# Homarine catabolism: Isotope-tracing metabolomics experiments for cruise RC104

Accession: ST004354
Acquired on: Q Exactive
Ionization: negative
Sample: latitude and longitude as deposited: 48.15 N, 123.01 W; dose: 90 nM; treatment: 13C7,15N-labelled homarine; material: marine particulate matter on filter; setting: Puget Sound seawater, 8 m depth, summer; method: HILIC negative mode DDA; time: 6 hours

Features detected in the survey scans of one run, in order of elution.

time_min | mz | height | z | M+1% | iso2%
0.06 | 85.9983 | 1.6e5 | - | - | -
0.06 | 61.0007 | 1.2e5 | - | - | -
0.10 | 82.9528 | 1.0e6 | - | - | -
0.10 | 84.9499 | 4.1e5 | - | - | -
0.13 | 61.9953 | 1.7e6 | - | - | -
0.32 | 214.0807 | 1.5e5 | - | - | -
0.37 | 61.9870 | 1.1e6 | - | - | -
0.50 | 132.0555 | 2.1e5 | - | - | -
0.52 | 61.0005 | 1.3e5 | - | - | -
0.54 | 214.0809 | 1.5e5 | - | - | -
0.54 | 162.9590 | 1.3e5 | - | - | -
0.61 | 100.9843 | 2.3e5 | - | - | -
0.69 | 61.9870 | 8.6e5 | - | - | -
0.71 | 61.0006 | 1.4e5 | - | - | -
0.80 | 106.0397 | 1.6e6 | 1 | 4 | 1
0.80 | 107.0350 | 3.5e5 | 1 | 4 | -
0.80 | 91.0288 | 2.5e5 | 1 | 5 | -
0.80 | 132.0555 | 1.9e5 | 1 | 7 | -
0.85 | 61.9870 | 7.8e5 | - | - | -
0.85 | 214.0796 | 1.4e5 | - | - | -
0.89 | 61.9953 | 1.7e6 | - | - | -
1.02 | 106.0397 | 1.8e6 | - | - | -
1.02 | 107.0350 | 4.3e5 | 1 | 3 | -
1.02 | 145.0508 | 1.4e5 | - | - | -
1.04 | 228.9313 | 1.5e5 | - | - | -
1.06 | 61.9953 | 1.8e6 | - | - | -
1.06 | 188.9385 | 1.4e5 | - | - | -
1.10 | 100.9843 | 2.4e5 | - | - | -
1.12 | 92.0241 | 1.3e5 | - | - | -
1.19 | 162.9590 | 1.7e5 | - | - | -
1.29 | 61.9870 | 6.5e5 | - | - | -
1.31 | 61.0004 | 1.3e5 | - | - | -
1.36 | 351.0444 | 1.7e5 | 1 | 16 | -
1.40 | 301.0476 | 2.2e5 | 1 | 9 | -
1.45 | 236.0956 | 1.2e5 | - | - | -
1.47 | 237.0350 | 1.8e5 | - | - | -
1.51 | 82.0397 | 1.3e5 | - | - | -
1.56 | 223.0193 | 5.2e5 | 1 | 9 | -
1.58 | 61.9870 | 6.8e5 | - | - | -
1.63 | 449.2023 | 6.0e5 | 1 | 21 | 4
